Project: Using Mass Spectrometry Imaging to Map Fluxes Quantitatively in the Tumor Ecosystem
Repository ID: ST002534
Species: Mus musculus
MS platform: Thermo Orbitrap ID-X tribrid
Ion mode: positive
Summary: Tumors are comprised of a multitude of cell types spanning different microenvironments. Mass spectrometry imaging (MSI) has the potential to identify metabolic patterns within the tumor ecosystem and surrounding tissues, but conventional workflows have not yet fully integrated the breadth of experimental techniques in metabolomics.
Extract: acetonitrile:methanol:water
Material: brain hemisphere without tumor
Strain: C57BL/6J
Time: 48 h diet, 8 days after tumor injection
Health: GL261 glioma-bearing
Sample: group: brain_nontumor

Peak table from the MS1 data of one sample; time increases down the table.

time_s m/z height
891 113.071 4.6e3
891 199.180 4.2e3
891 130.086 4.1e3
891 126.055 4.1e3
891 144.066 4.1e3
891 750.805 3.6e3
891 91.054 3.0e3
891 127.087 2.7e3
891 148.060 2.4e3
891 638.777 2.3e3
891 253.977 2.3e3
891 261.949 2.3e3
891 134.081 2.1e3
893 158.154 5.7e3
893 103.075 5.1e3
893 163.133 4.5e3
893 111.055 4.2e3
893 86.096 3.8e3
893 104.037 2.5e3
893 277.128 2.2e3
895 96.044 3.8e3
895 115.087 3.1e3
895 109.076 3.0e3
897 90.055 2.7e3
899 86.060 7.6e3
899 100.024 3.0e3
899 132.965 3.0e3
899 93.040 2.2e3
901 159.061 4.4e3
901 105.055 3.3e3
903 161.050 8.0e3
903 123.040 5.3e3
903 72.081 5.3e3
903 128.071 4.9e3
903 97.991 4.7e3
903 111.055 3.9e3
903 137.050 3.7e3
903 258.978 2.0e3
903 792.760 2.0e3
905 202.925 5.4e3
905 80.049 4.8e3
905 130.050 3.3e3
905 91.054 2.8e3
905 74.060 2.5e3
905 152.070 2.1e3
907 454.871 3.9e3
907 99.055 3.7e3
909 130.159 9.5e3
909 123.040 5.5e3
909 280.121 5.3e3
909 72.081 4.9e3
911 113.107 4.1e3
911 173.081 3.8e3
911 86.096 3.5e3
911 78.009 2.0e3
913 91.029 8.2e3
913 100.076 7.6e3
913 111.055 3.7e3
913 105.055 3.3e3
913 84.081 3.3e3
915 161.050 8.8e3
915 173.478 8.5e3
915 86.060 7.3e3
915 704.863 7.1e3
915 132.102 4.1e3
915 75.100 2.4e3
917 120.024 8.1e3
917 103.075 5.0e3
917 95.060 4.4e3
917 113.071 4.3e3
917 152.082 3.4e3
917 216.011 2.9e3
917 356.883 2.2e3
917 770.778 2.0e3
919 157.028 7.0e3
919 159.061 5.7e3
919 728.823 3.2e3
919 118.065 2.9e3
919 456.909 2.1e3
919 137.071 2.1e3
921 158.154 5.5e3
921 126.055 4.6e3
921 95.085 2.0e3
923 84.044 5.7e3
923 116.002 5.4e3
923 72.081 5.2e3
923 134.012 5.1e3
923 89.060 4.7e3
923 111.055 4.3e3
923 116.071 3.8e3
923 163.133 3.8e3
923 144.066 3.8e3
923 100.024 3.7e3
925 179.061 1.7e4
925 131.118 8.1e3
925 91.029 7.0e3
925 112.051 6.8e3
925 80.049 6.2e3
925 130.966 4.8e3
925 143.040 4.1e3
925 96.044 3.8e3
925 199.180 3.5e3
925 130.086 2.9e3
925 111.092 2.6e3
927 277.972 7.7e3
927 88.076 5.5e3
927 188.070 4.0e3
927 115.087 3.3e3
927 222.029 2.6e3
927 257.038 2.0e3
929 98.983 6.9e3
929 95.060 4.1e3
929 374.910 4.1e3
929 588.827 3.3e3
930 193.998 4.4e4
930 157.028 6.7e3
930 214.927 5.3e3
930 105.055 4.6e3
930 116.071 4.1e3
930 128.071 4.0e3
930 111.055 3.9e3
930 151.061 3.2e3
930 232.929 2.1e3
932 193.995 7.5e3
932 103.956 6.8e3
932 277.972 6.4e3
932 84.044 6.0e3
932 220.932 5.8e3
932 236.934 5.0e3
932 238.935 2.0e3
934 212.092 4.5e4
936 123.100 5.5e3
936 103.075 4.8e3
936 113.107 4.5e3
936 109.076 3.6e3
936 118.086 2.9e3
936 792.745 2.5e3
936 610.809 2.0e3
938 177.975 1.1e4
938 114.091 8.3e3
938 130.966 7.5e3
938 750.790 6.0e3
938 139.123 5.5e3
938 164.067 5.5e3
938 144.066 4.5e3
938 96.044 4.5e3
938 123.040 3.9e3
938 99.055 3.5e3
938 188.070 3.3e3
938 130.086 3.1e3
938 98.060 2.8e3
938 794.753 2.4e3
938 102.013 2.1e3
938 143.048 2.0e3
940 88.076 6.4e3
940 139.018 5.7e3
940 97.991 4.5e3
940 116.071 4.5e3
940 100.112 3.1e3
940 118.065 2.6e3
940 592.825 2.2e3
942 72.081 6.5e3
942 159.061 5.7e3
942 128.953 5.6e3
942 202.228 4.2e3
942 105.070 3.1e3
944 80.049 5.5e3
944 103.075 4.9e3
944 170.118 4.6e3
944 154.123 4.4e3
944 152.082 4.0e3
944 159.113 3.3e3
944 295.937 2.5e3
946 121.086 8.8e3
946 139.123 6.3e3
946 158.154 6.3e3
946 113.071 5.7e3
946 173.081 4.2e3
946 132.965 4.1e3
946 772.772 3.7e3
946 143.040 3.6e3
946 125.107 3.1e3
946 112.076 3.1e3
946 100.039 2.5e3
948 99.055 4.9e3
950 74.096 3.7e4
954 270.148 7.5e3
